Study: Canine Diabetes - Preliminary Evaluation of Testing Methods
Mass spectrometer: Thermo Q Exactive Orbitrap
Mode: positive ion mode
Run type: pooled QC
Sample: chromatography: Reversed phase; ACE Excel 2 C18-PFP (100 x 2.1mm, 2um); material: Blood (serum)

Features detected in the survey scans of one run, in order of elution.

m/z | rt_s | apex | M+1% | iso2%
84.0575 | 900 | 2.1e5 | - | -
71.0853 | 900 | 2.1e5 | - | -
242.3821 | 900 | 5.0e5 | - | -
90.5263 | 901 | 3.0e5 | - | -
111.0535 | 901 | 1.7e5 | - | -
443.3334 | 901 | 1.2e5 | - | -
119.0134 | 901 | 1.0e5 | - | -
794.6037 | 901 | 1.5e5 | - | -
242.1779 | 901 | 3.3e5 | - | -
91.0077 | 901 | 2.4e5 | - | -
757.5558 | 901 | 1.5e5 | - | -
407.7473 | 901 | 1.2e5 | - | -
108.5176 | 901 | 2.3e5 | - | -
120.5271 | 901 | 9.6e4 | - | -
89.0081 | 902 | 4.7e5 | - | -
81.5204 | 902 | 2.7e5 | - | -
91.0083 | 902 | 2.7e5 | - | -
70.9910 | 902 | 1.8e5 | - | -
242.3897 | 902 | 2.0e5 | - | -
242.6765 | 902 | 1.1e5 | - | -
102.0660 | 902 | 1.0e5 | - | -
111.1165 | 902 | 2.1e5 | - | -
92.0062 | 902 | 1.1e5 | - | -
199.1686 | 902 | 3.5e5 | - | -
89.5071 | 903 | 4.6e5 | - | -
92.5031 | 903 | 2.3e5 | - | -
111.9862 | 903 | 1.0e5 | - | -
403.2318 | 903 | 1.4e5 | - | -
289.2730 | 903 | 1.3e5 | - | -
110.9885 | 904 | 2.7e5 | - | -
92.0064 | 904 | 9.7e4 | - | -
89.5071 | 904 | 4.5e5 | - | -
92.5031 | 904 | 2.3e5 | - | -
70.9909 | 904 | 1.4e5 | - | -
91.0083 | 905 | 2.7e5 | - | -
74.0600 | 905 | 3.9e5 | - | -
87.0916 | 905 | 1.4e5 | - | -
299.2568 | 905 | 1.3e5 | - | -
242.1806 | 905 | 1.0e5 | - | -
395.3551 | 905 | 9.7e4 | - | -
87.0552 | 905 | 2.0e5 | - | -
377.3247 | 906 | 1.1e5 | - | -
92.5031 | 906 | 2.4e5 | - | -
70.9909 | 906 | 1.6e5 | - | -
349.1995 | 907 | 2.5e5 | 23 | -
149.0229 | 907 | 1.5e5 | - | -
366.2260 | 907 | 1.3e5 | - | -
399.3068 | 907 | 1.2e5 | - | -
110.0230 | 907 | 2.5e5 | - | -
371.1816 | 907 | 1.7e5 | 24 | -
153.1132 | 907 | 1.1e5 | - | -
140.0816 | 908 | 3.1e5 | - | -
101.0344 | 908 | 1.0e5 | - | -
126.1024 | 908 | 3.0e5 | - | -
91.0083 | 908 | 3.0e5 | - | -
89.5065 | 908 | 5.0e5 | - | -
128.1180 | 908 | 3.3e5 | 4 | -
81.5204 | 908 | 2.4e5 | - | -
300.2887 | 908 | 3.1e5 | 22 | -
108.0227 | 908 | 1.0e5 | - | -
113.0705 | 909 | 7.4e5 | - | -
81.0447 | 909 | 3.5e5 | - | -
110.9892 | 909 | 2.5e5 | - | -
108.0682 | 909 | 1.3e5 | - | -
103.0864 | 910 | 5.4e5 | 4 | -
91.0082 | 910 | 2.7e5 | - | -
81.5204 | 910 | 2.3e5 | - | -
87.0916 | 910 | 1.7e5 | - | -
110.9891 | 910 | 2.5e5 | - | -
112.0504 | 911 | 9.7e4 | - | -
89.0081 | 911 | 4.7e5 | - | -
143.1062 | 911 | 9.7e4 | - | -
92.5031 | 911 | 2.4e5 | - | -
434.7619 | 911 | 2.4e5 | 32 | -
70.9909 | 911 | 1.5e5 | - | -
92.0063 | 911 | 1.1e5 | - | -
443.2392 | 912 | 2.7e5 | 26 | -
279.1583 | 912 | 1.8e5 | - | -
111.0544 | 912 | 1.0e5 | - | -
125.0959 | 912 | 3.9e5 | - | -
438.2841 | 912 | 2.1e5 | 23 | -
403.2470 | 912 | 1.1e5 | - | -
830.5671 | 913 | 1.6e5 | - | -
89.5066 | 913 | 5.1e5 | - | -
123.0793 | 913 | 1.4e5 | - | -
108.0683 | 913 | 1.2e5 | - | -
92.5031 | 914 | 2.8e5 | - | -
424.3045 | 914 | 1.4e5 | - | -
438.3781 | 914 | 1.0e5 | - | -
149.0229 | 914 | 1.7e5 | - | -
407.2781 | 915 | 6.6e5 | 25 | 3
429.2602 | 915 | 2.5e5 | 35 | -
81.5204 | 915 | 2.0e5 | - | -
128.1180 | 915 | 4.0e5 | - | -
149.0819 | 915 | 1.1e5 | - | -
92.5031 | 915 | 2.5e5 | - | -
81.5203 | 915 | 1.8e5 | - | -
91.0084 | 916 | 3.2e5 | - | -
89.5066 | 916 | 4.4e5 | - | -
89.0081 | 916 | 3.9e5 | - | -
433.7631 | 917 | 4.2e5 | - | -
70.9910 | 917 | 1.5e5 | - | -
111.0543 | 917 | 1.3e5 | - | -
81.5204 | 917 | 2.2e5 | - | -
338.3405 | 917 | 1.6e5 | 28 | -
356.3513 | 917 | 2.4e5 | 25 | -
89.0081 | 918 | 4.0e5 | - | -
89.5066 | 919 | 5.5e5 | - | -
91.0083 | 919 | 3.1e5 | - | -
110.0233 | 919 | 2.6e5 | - | -
87.0553 | 919 | 1.9e5 | - | -
70.9910 | 919 | 1.4e5 | - | -
92.0061 | 919 | 9.8e4 | - | -
89.0081 | 919 | 4.2e5 | - | -
110.9901 | 919 | 2.7e5 | - | -
128.1181 | 920 | 4.6e5 | - | -
140.0816 | 920 | 3.9e5 | - | -
108.0683 | 920 | 1.6e5 | - | -
174.0898 | 920 | 1.1e5 | - | -
394.3520 | 920 | 1.5e5 | 23 | -
796.5813 | 920 | 9.8e4 | - | -
81.0448 | 920 | 5.4e5 | - | -
89.0081 | 920 | 3.9e5 | - | -
70.9910 | 921 | 1.7e5 | - | -
91.0083 | 922 | 2.7e5 | - | -
111.0545 | 922 | 1.1e5 | - | -
356.3514 | 922 | 2.1e5 | 30 | -
89.0081 | 923 | 4.0e5 | - | -
435.2626 | 923 | 1.2e5 | - | -
112.0504 | 923 | 1.0e5 | - | -
91.0084 | 923 | 2.9e5 | - | -
110.9893 | 924 | 2.9e5 | - | -
70.9910 | 924 | 1.9e5 | - | -
101.0345 | 924 | 1.5e5 | - | -
111.9867 | 924 | 1.1e5 | - | -
92.0064 | 924 | 1.1e5 | - | -
111.1424 | 924 | 1.0e5 | - | -
110.8965 | 924 | 9.9e4 | - | -
81.5204 | 925 | 2.0e5 | - | -
350.3254 | 925 | 1.7e5 | 21 | -
768.5884 | 925 | 1.0e5 | - | -
111.9862 | 926 | 9.8e4 | - | -
89.0081 | 926 | 4.0e5 | - | -
92.0064 | 926 | 1.0e5 | - | -
91.0083 | 927 | 3.1e5 | - | -
87.0916 | 927 | 2.0e5 | - | -
74.0600 | 927 | 4.0e5 | - | -
112.0503 | 927 | 1.1e5 | - | -
92.0062 | 927 | 9.5e4 | - | -
81.5204 | 927 | 2.0e5 | - | -
103.0865 | 928 | 6.7e5 | - | -
128.1180 | 928 | 5.1e5 | - | -
81.0447 | 928 | 5.0e5 | - | -
140.0816 | 928 | 4.2e5 | - | -
126.1024 | 928 | 4.1e5 | - | -
108.0682 | 928 | 1.9e5 | - | -
142.0974 | 928 | 1.2e5 | - | -
115.0501 | 928 | 1.1e5 | - | -
174.0897 | 928 | 1.0e5 | - | -
99.0916 | 928 | 1.0e5 | - | -
81.5204 | 928 | 2.1e5 | - | -
153.1133 | 928 | 1.6e5 | - | -
279.1584 | 928 | 1.7e5 | 22 | -
429.2607 | 928 | 1.1e5 | 39 | -
149.0229 | 929 | 1.5e5 | - | -
407.2784 | 929 | 1.3e5 | - | -
89.5066 | 929 | 4.6e5 | - | -
89.0081 | 929 | 4.4e5 | - | -
70.9910 | 930 | 1.5e5 | - | -
732.5507 | 930 | 1.0e5 | - | -
131.0814 | 931 | 1.2e5 | - | -
81.5204 | 931 | 2.2e5 | - | -
112.0505 | 932 | 1.0e5 | - | -
442.4067 | 932 | 9.9e4 | - | -
92.0062 | 933 | 1.2e5 | - | -
81.5204 | 933 | 1.7e5 | - | -
110.9889 | 933 | 2.8e5 | - | -
111.9859 | 933 | 1.0e5 | - | -
89.5066 | 933 | 4.9e5 | - | -
89.0081 | 933 | 4.5e5 | - | -
91.0084 | 933 | 3.0e5 | - | -
84.0577 | 933 | 1.2e5 | - | -
91.0055 | 933 | 1.5e5 | - | -
152.0465 | 933 | 1.1e5 | - | -
70.9910 | 934 | 1.8e5 | - | -
434.2629 | 934 | 2.2e5 | - | -
81.0447 | 935 | 4.0e5 | - | -
87.0916 | 935 | 2.1e5 | - | -
111.0534 | 935 | 2.2e5 | - | -
81.5204 | 935 | 2.1e5 | - | -
142.9911 | 935 | 1.2e5 | - | -
796.5865 | 935 | 1.0e5 | - | -
311.2935 | 935 | 1.2e5 | - | -
92.0060 | 936 | 9.9e4 | - | -
91.0084 | 936 | 3.1e5 | - | -
110.9893 | 937 | 2.7e5 | - | -
92.5031 | 937 | 2.7e5 | - | -
111.9865 | 937 | 1.1e5 | - | -
506.3609 | 937 | 1.0e5 | - | -
89.0081 | 938 | 4.0e5 | - | -
81.5204 | 938 | 1.8e5 | - | -
92.0062 | 938 | 1.2e5 | - | -
111.9864 | 938 | 1.1e5 | - | -
89.5066 | 939 | 4.5e5 | - | -
796.5836 | 939 | 1.0e5 | - | -
91.0083 | 939 | 3.0e5 | - | -
556.1732 | 940 | 3.2e5 | - | -
91.0083 | 940 | 3.0e5 | - | -
519.1378 | 940 | 1.7e5 | - | -
559.1297 | 940 | 1.4e5 | 58 | -
371.1000 | 940 | 2.9e5 | 34 | 25
557.1730 | 940 | 1.2e5 | 50 | -
81.5203 | 941 | 1.7e5 | - | -
110.8968 | 941 | 1.0e5 | - | -
111.9858 | 941 | 1.0e5 | - | -
108.0682 | 942 | 2.2e5 | - | -
123.0790 | 942 | 2.2e5 | - | -
81.5204 | 942 | 1.7e5 | - | -
174.0897 | 942 | 1.1e5 | - | -
111.1421 | 942 | 1.0e5 | - | -
179.0924 | 942 | 9.9e4 | - | -
140.0816 | 942 | 3.9e5 | 4 | -
92.5031 | 942 | 2.8e5 | - | -
112.0492 | 942 | 1.3e5 | - | -
89.5066 | 942 | 3.7e5 | - | -
70.9910 | 943 | 1.7e5 | - | -
768.5929 | 943 | 9.7e4 | - | -
111.0508 | 943 | 2.9e5 | - | -
81.5204 | 944 | 1.7e5 | - | -
81.0447 | 944 | 4.4e5 | - | -
87.0916 | 944 | 2.6e5 | - | -
99.0916 | 944 | 1.1e5 | - | -
114.5180 | 944 | 1.0e5 | - | -
389.2675 | 944 | 1.0e5 | 40 | -
89.5066 | 944 | 4.2e5 | - | -
110.9888 | 944 | 2.9e5 | - | -
111.9864 | 944 | 1.0e5 | - | -
81.5204 | 945 | 1.9e5 | - | -
89.0081 | 946 | 4.1e5 | - | -
91.0083 | 946 | 2.9e5 | - | -
70.9910 | 946 | 1.9e5 | - | -
81.5203 | 946 | 1.8e5 | - | -
270.2783 | 947 | 2.0e5 | 21 | -
89.0081 | 947 | 4.0e5 | - | -
835.6014 | 947 | 3.1e5 | - | -
128.0817 | 947 | 2.8e5 | - | -
115.0862 | 947 | 1.4e5 | - | -
91.0083 | 947 | 3.1e5 | - | -
92.5031 | 947 | 3.5e5 | - | -
123.0790 | 948 | 2.5e5 | - | -
108.0683 | 948 | 2.3e5 | - | -
367.1880 | 948 | 1.5e5 | 14 | 44
174.0897 | 948 | 1.1e5 | - | -
179.0924 | 948 | 9.5e4 | - | -
81.0447 | 948 | 4.7e5 | 4 | -
89.5066 | 948 | 4.0e5 | - | -
427.2441 | 948 | 3.0e5 | 28 | -
405.2625 | 948 | 3.1e5 | 23 | -
149.0229 | 948 | 9.6e4 | - | -
127.1115 | 949 | 4.9e5 | - | -
422.2891 | 949 | 4.2e5 | 28 | -
70.9909 | 949 | 1.6e5 | - | -
110.9895 | 949 | 2.8e5 | - | -
92.0063 | 949 | 1.1e5 | - | -
111.9864 | 949 | 1.1e5 | - | -
371.3572 | 949 | 1.7e5 | - | -
70.9910 | 949 | 1.6e5 | - | -
74.0600 | 949 | 3.5e5 | - | -
81.5203 | 950 | 1.7e5 | - | -
112.0493 | 950 | 1.3e5 | - | -
110.9892 | 951 | 2.7e5 | - | -
111.0545 | 951 | 1.2e5 | - | -
81.5203 | 951 | 1.7e5 | - | -
70.9909 | 951 | 1.6e5 | - | -
78.9987 | 951 | 9.6e4 | - | -
91.0082 | 952 | 3.1e5 | - | -
92.0061 | 952 | 1.1e5 | - | -
89.5066 | 952 | 4.0e5 | - | -
111.0508 | 952 | 3.0e5 | - | -
112.0490 | 952 | 1.3e5 | - | -
91.0081 | 952 | 3.1e5 | - | -
81.5203 | 953 | 1.8e5 | - | -
111.1420 | 953 | 1.1e5 | - | -
99.0552 | 953 | 6.4e5 | - | -
103.0864 | 953 | 6.0e5 | 6 | -
87.0553 | 953 | 2.3e5 | - | -
101.0344 | 953 | 1.8e5 | - | -
156.0763 | 953 | 1.0e5 | - | -
97.0760 | 953 | 4.4e5 | - | -
110.8969 | 953 | 1.1e5 | - | -
92.0061 | 953 | 1.2e5 | - | -
284.9100 | 954 | 1.9e5 | - | -
114.5179 | 954 | 1.0e5 | - | -
834.5968 | 954 | 5.7e5 | - | -
140.0679 | 954 | 1.8e5 | - | -
81.5203 | 954 | 1.6e5 | - | -
89.0081 | 955 | 4.2e5 | - | -
110.9892 | 955 | 2.8e5 | - | -
111.0542 | 955 | 1.3e5 | - | -
111.9865 | 955 | 1.1e5 | - | -
452.2392 | 956 | 2.6e5 | 34 | -
81.5204 | 956 | 2.0e5 | - | -
70.9910 | 956 | 1.8e5 | - | -
141.9831 | 956 | 2.8e5 | - | -
92.0062 | 956 | 9.9e4 | - | -
111.0507 | 956 | 3.0e5 | - | -
91.0083 | 957 | 3.6e5 | - | -
112.0494 | 957 | 1.3e5 | - | -
89.5066 | 957 | 4.3e5 | - | -
110.9893 | 957 | 3.0e5 | - | -
111.9865 | 957 | 1.1e5 | - | -
91.0083 | 958 | 3.2e5 | - | -
111.0537 | 958 | 1.7e5 | - | -
432.7481 | 958 | 9.6e4 | - | -
81.5203 | 959 | 1.8e5 | - | -
92.0063 | 959 | 1.1e5 | - | -
87.0916 | 959 | 2.8e5 | - | -
436.2304 | 959 | 2.1e5 | - | -
99.0916 | 959 | 9.5e4 | - | -
74.0600 | 959 | 3.8e5 | - | -
142.0973 | 959 | 1.3e5 | - | -
257.2662 | 960 | 1.4e5 | - | -
256.2990 | 960 | 1.0e5 | - | -
256.2627 | 960 | 7.8e5 | - | -
160.9825 | 960 | 1.5e5 | - | -
81.5204 | 961 | 1.9e5 | - | -
70.9909 | 961 | 1.5e5 | - | -
91.0083 | 961 | 3.3e5 | - | -
315.2520 | 961 | 5.1e5 | 17 | -
118.0279 | 962 | 2.6e5 | - | -
337.2339 | 962 | 1.3e5 | 17 | -
81.0447 | 962 | 4.7e5 | - | -
96.0554 | 962 | 1.1e5 | - | -
99.0916 | 962 | 1.1e5 | - | -
89.5066 | 962 | 4.0e5 | - | -
92.5031 | 962 | 2.9e5 | - | -
256.9151 | 962 | 1.8e5 | - | -
110.9889 | 963 | 2.9e5 | - | -
111.9861 | 963 | 1.1e5 | - | -
111.0543 | 963 | 1.3e5 | - | -
135.0661 | 963 | 1.3e5 | - | -
111.0660 | 963 | 1.2e5 | - | -
91.0083 | 963 | 3.4e5 | - | -
86.0793 | 963 | 1.2e5 | - | -
121.0508 | 963 | 1.0e5 | - | -
331.2832 | 964 | 1.6e5 | - | -
114.5180 | 964 | 9.6e4 | - | -
255.6447 | 964 | 2.0e5 | 30 | -
81.5204 | 964 | 1.6e5 | - | -
235.1315 | 964 | 1.2e5 | - | -
111.0507 | 965 | 2.9e5 | - | -
81.0447 | 965 | 4.1e5 | - | -
149.0819 | 965 | 1.4e5 | - | -
122.0710 | 965 | 4.2e5 | 6 | -
126.1024 | 965 | 4.2e5 | - | -
89.0081 | 965 | 3.9e5 | - | -
123.0790 | 965 | 2.5e5 | - | -
112.0865 | 965 | 2.0e5 | - | -
163.0975 | 965 | 1.8e5 | - | -
153.1132 | 965 | 1.7e5 | - | -
70.9910 | 966 | 1.7e5 | - | -
389.2676 | 966 | 1.2e5 | 35 | -
155.1288 | 966 | 1.0e5 | - | -
110.9891 | 966 | 2.7e5 | - | -
111.9864 | 966 | 1.1e5 | - | -
282.2783 | 966 | 1.7e5 | 27 | -
91.0083 | 966 | 3.4e5 | - | -
89.5066 | 967 | 4.1e5 | - | -
70.9909 | 967 | 1.9e5 | - | -
81.5203 | 967 | 1.9e5 | - | -
100.0138 | 967 | 1.5e5 | - | -
92.0063 | 967 | 1.2e5 | - | -
89.0081 | 968 | 3.7e5 | - | -
74.0600 | 968 | 3.4e5 | - | -
796.5828 | 968 | 1.3e5 | - | -
115.0501 | 968 | 1.1e5 | - | -
81.0447 | 968 | 3.6e5 | - | -
91.0083 | 968 | 3.4e5 | - | -
103.0501 | 968 | 2.7e5 | - | -
427.2441 | 968 | 1.2e5 | - | -
110.9892 | 968 | 2.7e5 | - | -
81.5203 | 968 | 1.9e5 | - | -
111.9862 | 968 | 1.0e5 | - | -
127.1115 | 968 | 4.3e5 | - | -
422.2897 | 969 | 1.1e5 | 31 | -
70.9909 | 969 | 1.8e5 | - | -
92.5031 | 969 | 2.6e5 | - | -
114.5180 | 969 | 9.6e4 | - | -
89.0080 | 970 | 3.9e5 | - | -
92.0064 | 970 | 1.0e5 | - | -
81.5204 | 970 | 1.8e5 | - | -
89.0081 | 970 | 3.9e5 | - | -
91.0083 | 970 | 3.4e5 | - | -
92.5031 | 971 | 2.8e5 | - | -
70.9910 | 971 | 1.6e5 | - | -
89.5066 | 972 | 3.6e5 | - | -
81.5203 | 972 | 1.7e5 | - | -
111.0509 | 972 | 3.0e5 | - | -
112.0487 | 972 | 1.2e5 | - | -
81.0447 | 972 | 4.8e5 | - | -
